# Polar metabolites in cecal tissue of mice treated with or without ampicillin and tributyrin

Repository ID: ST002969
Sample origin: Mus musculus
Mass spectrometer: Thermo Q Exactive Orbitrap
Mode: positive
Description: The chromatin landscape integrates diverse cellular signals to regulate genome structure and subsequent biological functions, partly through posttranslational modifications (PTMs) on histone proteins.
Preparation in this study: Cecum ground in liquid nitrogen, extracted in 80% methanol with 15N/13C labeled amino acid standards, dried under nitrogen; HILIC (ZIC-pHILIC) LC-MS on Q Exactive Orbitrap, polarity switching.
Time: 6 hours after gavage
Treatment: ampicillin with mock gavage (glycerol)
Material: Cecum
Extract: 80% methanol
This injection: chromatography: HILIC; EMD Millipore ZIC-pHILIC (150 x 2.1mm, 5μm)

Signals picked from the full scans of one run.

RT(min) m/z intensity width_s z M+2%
10.96 160.097 4.9e6 13 - -
10.96 87.092 2.4e6 10 - -
10.99 116.070 3.1e8 23 1 -
10.99 118.086 6.5e7 25 1 -
10.99 122.084 3.1e7 23 - -
10.99 72.081 1.1e7 25 1 -
10.99 70.065 1.1e7 23 1 -
10.99 100.112 4.0e6 23 1 -
10.99 124.100 3.5e6 19 - -
10.99 143.118 2.4e6 10 - -
10.99 117.068 1.1e6 25 - -
10.99 131.081 9.0e5 10 - -
11.02 75.075 1.2e6 23 - -
11.05 72.985 2.7e6 19 - -
11.09 58.065 5.4e6 8 - -
11.09 104.141 1.6e6 10 - -
11.09 59.073 1.0e6 13 - -
11.12 104.107 1.7e9 11 1 -
11.12 105.110 9.5e7 11 1 -
11.12 207.207 3.1e6 8 - -
11.24 203.139 3.2e6 13 1 -
11.24 86.096 2.2e6 10 - -
11.24 322.055 1.6e6 17 - -
11.28 60.081 5.0e7 10 1 -
11.28 250.051 2.2e6 31 1 -
11.28 229.155 1.2e6 13 1 -
11.31 126.102 1.0e6 12 - -
11.37 104.071 1.2e7 21 1 -
11.37 212.095 1.1e7 17 1 4
11.37 234.077 2.1e6 23 - -
11.37 284.099 1.9e6 15 1 -
11.37 164.092 1.1e6 13 - -
11.37 152.057 9.6e5 13 - -
11.37 312.111 9.3e5 17 1 -
11.41 170.092 1.1e7 15 1 1
11.41 267.134 6.2e6 21 1 1
11.41 171.113 2.5e6 23 - -
11.41 198.087 1.5e6 15 - -
11.41 143.082 1.2e6 15 - -
11.44 90.091 2.7e7 12 1 -
